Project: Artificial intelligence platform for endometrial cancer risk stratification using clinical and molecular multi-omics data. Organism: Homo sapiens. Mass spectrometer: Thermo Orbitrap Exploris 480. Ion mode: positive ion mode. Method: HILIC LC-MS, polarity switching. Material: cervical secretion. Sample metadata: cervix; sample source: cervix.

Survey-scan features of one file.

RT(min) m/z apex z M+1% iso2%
4.77 710.616 2.4e5 2 55 -
4.78 85.076 2.1e6 - - -
4.78 282.191 5.5e5 - - -
4.78 490.286 5.3e5 - - -
4.78 74.071 3.9e5 - - -
4.78 370.243 3.5e5 - - -
4.78 451.215 3.5e5 - - -
4.78 849.535 3.3e5 - - -
4.78 220.118 2.9e5 - - -
4.78 703.279 2.8e5 - - -
4.78 629.199 2.6e5 - - -
4.78 1068.167 2.4e5 - - -
4.79 100.076 4.9e5 - - -
4.79 534.312 4.8e5 - - -
4.79 647.410 2.8e5 - - -
4.79 1095.675 2.5e5 - - -
4.80 188.176 5.3e5 - - -
4.80 211.101 5.1e5 - - -
4.80 578.338 5.1e5 - - -
4.80 277.073 4.1e5 - - -
4.80 175.119 3.9e5 - - -
4.80 815.259 3.8e5 - - -
4.80 655.815 3.2e5 - - -
4.80 718.121 3.2e5 - - -
4.80 866.945 3.0e5 - - -
4.80 555.241 3.0e5 - - -
4.80 636.978 2.7e5 - - -
4.80 1057.159 2.4e5 2 77 -
4.80 740.135 2.4e5 - - -
4.81 293.047 1.2e6 - - -
4.81 804.254 4.0e5 2 55 -
4.81 664.619 2.5e5 - - -
4.83 231.084 2.4e6 1 10 -
4.83 622.365 4.7e5 - - -
4.83 247.058 4.4e5 - - -
4.83 666.390 3.9e5 - - -
4.83 826.517 3.7e5 - - -
4.83 754.978 2.4e5 - - -
4.84 130.097 3.0e6 1 6 -
4.84 70.065 1.2e6 1 12 -
4.84 112.087 1.2e6 - - -
4.84 219.134 5.7e5 - - -
4.84 299.244 5.4e5 - - -
4.84 691.436 2.4e5 - - -
4.84 867.541 2.4e5 - - -
4.85 326.255 1.9e6 1 17 -
4.85 228.010 3.7e5 - - -
4.85 804.504 3.5e5 - - -
4.85 710.416 3.3e5 - - -
4.85 884.355 3.0e5 - - -
4.85 673.625 2.9e5 - - -
4.85 754.443 2.8e5 - - -
4.85 243.985 2.8e5 - - -
4.85 784.162 2.6e5 - - -
4.85 590.375 2.6e5 - - -
4.85 229.155 2.4e5 - - -
4.86 238.165 8.8e5 - - -
4.86 130.086 4.8e5 - - -
4.86 837.523 4.5e5 - - -
4.86 893.359 3.4e5 - - -
4.86 875.950 3.1e5 - - -
4.86 826.767 2.7e5 - - -
4.86 291.192 2.6e5 - - -
4.87 144.102 2.8e6 1 8 -
4.87 691.036 4.2e5 - - -
4.87 902.366 3.5e5 - - -
4.87 884.755 3.5e5 - - -
4.87 682.230 3.4e5 - - -
4.87 893.160 3.4e5 - - -
4.87 691.235 2.9e5 - - -
4.87 802.500 2.8e5 - - -
4.87 732.797 2.5e5 3 97 -
4.88 247.177 1.8e6 - - -
4.88 244.177 5.5e5 - - -
4.88 902.166 4.7e5 - - -
4.88 848.530 4.0e5 - - -
4.88 859.535 3.9e5 1 45 -
4.88 881.299 3.9e5 - - -
4.88 858.340 3.7e5 - - -
4.88 575.304 3.6e5 - - -
4.88 848.280 3.5e5 2 89 -
4.88 119.084 3.1e5 - - -
4.88 747.473 3.0e5 - - -
4.88 700.242 2.7e5 - - -
4.88 608.386 2.6e5 - - -
4.88 1045.651 2.5e5 - - -
4.88 937.186 2.5e5 - - -
4.89 257.147 1.3e6 - - -
4.89 884.554 4.9e5 - - -
4.89 837.273 4.0e5 2 65 -
4.89 682.430 3.4e5 - - -
4.89 1101.186 3.3e5 - - -
4.89 911.170 3.3e5 - - -
4.89 870.794 2.9e5 - - -
4.89 761.981 2.6e5 3 89 -
4.89 618.407 2.4e5 - - -
4.89 766.480 2.4e5 2 93 -
4.90 858.139 3.4e5 - - -
4.90 910.769 3.0e5 - - -
4.90 708.847 3.0e5 - - -
4.90 726.257 2.8e5 - - -
4.90 762.148 2.6e5 - - -
4.90 928.381 2.5e5 - - -
4.90 806.506 2.4e5 - - -
4.91 118.082 8.4e5 - - -
4.91 859.036 3.4e5 - - -
4.91 955.397 3.1e5 - - -
4.91 474.291 3.1e5 - - -
4.91 673.425 3.0e5 - - -
4.91 954.795 2.8e5 - - -
4.91 737.460 2.7e5 - - -
4.91 574.380 2.4e5 - - -
4.91 815.761 2.4e5 - - -
4.93 881.549 4.0e5 - - -
4.93 717.651 3.9e5 - - -
4.93 937.385 3.7e5 - - -
4.93 946.392 3.6e5 - - -
4.93 700.043 3.1e5 - - -
4.93 1112.443 3.0e5 - - -
4.93 901.965 2.9e5 - - -
4.93 928.781 2.7e5 - - -
4.93 853.517 2.6e5 - - -
4.94 496.304 4.9e5 - - -
4.94 892.305 4.5e5 2 67 -
4.94 972.605 3.9e5 - - -
4.94 892.057 3.8e5 2 100 -
4.94 964.003 3.6e5 - - -
4.94 919.976 3.5e5 - - -
4.94 893.560 3.4e5 - - -
4.94 691.435 3.4e5 - - -
4.94 914.570 3.0e5 - - -
4.94 903.814 2.9e5 - - -
4.94 769.318 2.8e5 3 80 -
4.94 1079.422 2.8e5 - - -
4.94 1134.205 2.8e5 - - -
4.94 725.459 2.7e5 - - -
4.94 945.991 2.7e5 - - -
4.94 530.354 2.6e5 - - -
4.95 221.186 1.3e6 - - -
4.95 958.347 4.3e5 - - -
4.95 919.775 4.2e5 - - -
4.95 459.271 4.2e5 - - -
4.95 963.801 4.0e5 - - -
4.95 859.286 3.6e5 2 78 -
4.95 936.332 3.2e5 - - -
4.95 875.749 3.1e5 - - -
4.95 954.996 2.9e5 - - -
4.95 791.499 2.9e5 - - -
4.95 881.799 2.9e5 - - -
4.95 105.113 2.9e5 - - -
4.95 999.222 2.7e5 - - -
4.95 458.296 2.7e5 - - -
4.95 540.331 2.6e5 - - -
4.95 708.647 2.6e5 - - -
4.95 948.589 2.5e5 - - -
4.95 735.262 2.5e5 - - -
4.95 914.821 2.4e5 - - -
4.95 930.555 2.4e5 - - -
4.96 104.102 1.2e6 - - -
4.96 104.101 5.8e5 - - -
4.96 160.901 4.7e5 - - -
4.96 735.062 4.5e5 - - -
4.96 870.543 4.1e5 - - -
4.96 735.463 3.8e5 - - -
4.96 928.580 3.8e5 - - -
4.96 717.451 3.5e5 - - -
4.96 668.424 3.2e5 - - -
4.96 562.344 3.0e5 - - -
4.96 743.469 2.9e5 - - -
4.96 946.192 2.8e5 - - -
4.96 985.597 2.6e5 - - -
4.96 937.586 2.6e5 - - -
4.96 925.826 2.4e5 - - -
4.97 910.971 4.0e5 - - -
4.97 182.075 3.8e5 - - -
4.97 981.611 3.5e5 - - -
4.97 955.197 3.5e5 - - -
4.97 183.063 3.3e5 - - -
4.97 752.673 3.1e5 - - -
4.97 415.245 3.0e5 - - -
4.97 199.101 2.6e5 - - -
4.97 806.174 2.5e5 - - -
4.97 726.057 2.5e5 - - -
4.97 798.837 2.4e5 - - -
4.98 743.866 3.3e5 - - -
4.98 606.370 3.2e5 2 60 -
4.98 276.181 2.9e5 - - -
4.98 903.064 2.7e5 2 159 -
4.98 674.425 2.6e5 - - -
4.98 584.357 2.5e5 2 92 -
4.99 779.090 4.2e5 - - -
4.99 925.576 3.4e5 - - -
4.99 744.069 3.2e5 - - -
4.99 813.680 2.9e5 - - -
4.99 717.853 2.9e5 - - -
4.99 820.848 2.7e5 - - -
4.99 769.486 2.6e5 - - -
4.99 693.437 2.5e5 - - -
4.99 659.584 2.4e5 - - -
5.00 761.478 3.7e5 - - -
5.00 770.483 3.5e5 - - -
5.00 770.284 3.1e5 - - -
5.00 947.339 3.1e5 - - -
5.00 947.589 3.0e5 - - -
5.00 628.382 2.9e5 - - -
5.01 105.104 6.7e5 - - -
5.01 752.873 3.2e5 - - -
5.01 991.867 2.6e5 - - -
5.03 645.076 3.0e5 - - -
5.03 761.678 2.8e5 - - -
5.04 914.320 4.5e5 - - -
5.04 1016.833 4.0e5 - - -
5.04 128.953 3.9e5 - - -
5.04 814.310 3.5e5 - - -
5.04 958.597 3.2e5 - - -
5.04 779.288 3.1e5 - - -
5.04 969.602 3.0e5 - - -
5.04 991.614 3.0e5 - - -
5.04 650.397 3.0e5 - - -
5.04 998.822 2.9e5 - - -
5.04 189.123 2.9e5 - - -
5.04 796.900 2.7e5 - - -
5.05 503.298 4.4e5 1 32 -
5.05 133.032 3.9e5 - - -
5.05 787.893 3.8e5 - - -
5.05 788.096 3.6e5 - - -
5.05 936.581 3.3e5 - - -
5.05 652.411 3.1e5 - - -
5.05 858.335 2.7e5 - - -
5.05 1002.371 2.7e5 - - -
5.05 980.359 2.6e5 - - -
5.05 1024.384 2.4e5 - - -
5.06 104.112 5.3e5 - - -
5.06 547.324 4.7e5 - - -
5.06 797.100 4.0e5 - - -
5.06 831.919 3.3e5 - - -
5.06 644.909 3.3e5 - - -
5.06 767.477 3.1e5 - - -
5.06 887.054 2.8e5 - - -
5.06 1024.634 2.7e5 1 89 -
5.06 857.538 2.7e5 - - -
5.06 823.315 2.7e5 - - -
5.07 150.058 5.5e5 - - -
5.07 969.351 3.4e5 2 72 -
5.07 805.704 3.0e5 - - -
5.07 805.905 2.8e5 - - -
5.08 139.050 1.6e6 - - -
5.08 716.441 2.9e5 - - -
5.08 762.477 2.7e5 - - -
5.08 781.488 2.7e5 - - -
5.08 1057.653 2.5e5 - - -
5.08 1014.127 2.4e5 - - -
5.09 85.028 5.0e5 - - -
5.09 879.550 3.2e5 - - -
5.09 787.692 2.4e5 - - -
5.10 144.927 5.8e5 - - -
5.10 104.114 3.4e5 - - -
5.10 779.489 2.9e5 - - -
5.10 840.726 2.7e5 - - -
5.10 1035.392 2.5e5 - - -
5.12 823.115 3.1e5 - - -
5.14 849.531 3.8e5 - - -
5.14 858.534 3.5e5 - - -
5.14 775.486 2.5e5 - - -
5.14 876.347 2.5e5 - - -
5.15 635.376 4.9e5 - - -
5.15 387.214 4.6e5 - - -
5.15 591.350 4.4e5 1 40 -
5.15 1035.639 3.3e5 - - -
5.15 810.506 3.3e5 - - -
5.15 343.188 2.9e5 - - -
5.15 875.945 2.9e5 - - -
5.15 1016.632 2.8e5 - - -
5.15 894.395 2.5e5 - - -
5.15 855.532 2.4e5 - - -
5.16 138.055 1.1e6 - - -
5.16 755.140 2.6e5 3 96 -
5.17 162.076 5.5e5 - - -
5.17 205.118 2.9e5 - - -
5.17 840.925 2.4e5 - - -
5.18 859.841 6.7e5 - - -
5.18 843.869 6.0e5 - - -
5.18 431.240 5.6e5 1 28 -
5.18 679.401 4.8e5 - - -
5.18 893.555 3.7e5 - - -
5.18 1002.621 2.8e5 - - -
5.18 867.141 2.6e5 - - -
5.18 201.934 2.6e5 - - -
5.19 287.244 9.8e5 - - -
5.19 316.982 6.3e5 - - -
5.19 194.139 5.9e5 - - -
5.19 332.956 5.7e5 - - -
5.19 854.530 3.6e5 - - -
5.19 833.015 3.4e5 - - -
5.19 1035.891 2.7e5 - - -
5.19 723.426 2.6e5 - - -
5.19 435.989 2.5e5 - - -
5.19 875.748 2.4e5 - - -
5.19 689.431 2.4e5 - - -
5.20 821.887 1.7e6 1 23 -
5.20 475.266 8.3e5 1 27 -
5.20 150.077 5.7e5 - - -
5.20 766.479 5.0e5 - - -
5.20 1101.678 4.1e5 - - -
5.20 1090.672 3.7e5 - - -
5.20 387.271 3.3e5 - - -
5.20 849.730 3.2e5 - - -
5.20 928.979 3.0e5 - - -
5.20 740.465 2.9e5 - - -
5.20 754.974 2.8e5 3 70 -
5.20 1123.691 2.7e5 - - -
5.20 867.341 2.7e5 - - -
5.20 130.050 2.6e5 - - -
5.20 260.149 2.5e5 - - -
5.22 269.161 1.8e6 1 16 -
5.22 523.048 1.6e6 1 14 -
5.22 148.004 1.2e6 - - -
5.22 398.033 1.0e6 - - -
5.22 519.293 8.9e5 1 30 -
5.22 539.021 5.3e5 - - -
5.22 126.016 4.6e5 - - -
5.22 920.173 4.0e5 - - -
5.22 183.076 3.4e5 - - -
5.22 893.755 3.2e5 - - -
5.22 884.952 3.1e5 - - -
5.22 914.066 2.8e5 - - -
5.22 973.600 2.7e5 - - -
5.23 127.025 2.0e6 - - -
5.23 122.081 1.8e6 - - -
5.23 722.453 4.7e5 1 48 -
5.23 789.050 3.9e5 - - -
5.23 987.608 3.4e5 - - -
5.23 127.019 3.3e5 - - -
5.23 126.015 3.1e5 - - -
5.23 1060.657 2.9e5 - - -
5.23 693.433 2.9e5 - - -
5.23 1003.120 2.8e5 - - -
5.23 612.388 2.8e5 - - -
5.23 955.393 2.6e5 - - -
5.23 1039.080 2.5e5 - - -
5.23 1123.444 2.4e5 2 90 -
5.24 960.597 3.9e5 1 79 -
5.24 718.450 2.7e5 - - -
5.24 911.367 2.7e5 - - -
5.24 767.483 2.6e5 - - -
5.24 869.539 2.5e5 - - -
5.24 750.471 2.5e5 - - -
5.24 893.956 2.4e5 - - -
5.25 563.319 8.8e5 1 35 -
5.25 273.019 3.6e5 - - -
5.25 167.048 2.7e5 - - -
5.25 189.135 2.6e5 - - -
5.26 251.037 1.7e6 - - -
5.26 751.094 8.8e5 1 28 28
5.26 876.106 7.0e5 - - -
5.26 1023.106 5.7e5 1 51 50
5.26 1001.123 4.0e5 1 82 -
5.26 955.593 3.4e5 - - -
5.26 525.043 3.0e5 - - -
5.26 955.193 2.9e5 - - -
5.26 777.071 2.6e5 - - -
5.26 1134.697 2.6e5 - - -
5.26 885.152 2.6e5 - - -
5.27 775.073 1.8e6 - - -
5.27 501.066 1.4e6 1 15 19
5.27 626.080 1.2e6 1 23 27
5.27 127.021 6.3e5 - - -
5.27 376.051 5.9e5 - - -
5.27 128.026 5.8e5 - - -
5.27 902.560 3.8e5 - - -
5.27 148.097 3.5e5 - - -
5.27 212.103 3.1e5 - - -
5.27 963.999 3.0e5 - - -
5.27 656.414 2.9e5 - - -
5.28 228.098 6.8e5 - - -
5.28 651.371 5.5e5 1 41 -
5.28 678.427 4.7e5 - - -
5.28 510.303 4.3e5 - - -
5.28 867.540 3.4e5 - - -
5.28 442.364 3.2e5 - - -
5.28 981.609 2.5e5 - - -
5.29 607.345 8.1e5 - - -
5.29 999.218 2.7e5 - - -
5.29 981.808 2.5e5 - - -
5.30 795.058 7.7e5 - - -
5.30 160.097 6.6e5 - - -
5.30 628.376 3.5e5 - - -
5.32 182.081 1.2e6 - - -
5.32 136.076 6.1e5 - - -
5.32 420.015 5.5e5 - - -
5.32 254.111 4.3e5 - - -
5.32 270.085 3.7e5 - - -
5.32 695.397 3.6e5 1 45 -
5.32 123.044 3.2e5 - - -
5.32 114.055 3.0e5 - - -
5.32 319.140 2.7e5 - - -
5.32 95.060 2.5e5 - - -
5.33 175.119 1.2e6 - - -
5.33 165.055 7.0e5 - - -
5.33 198.087 3.7e5 - - -
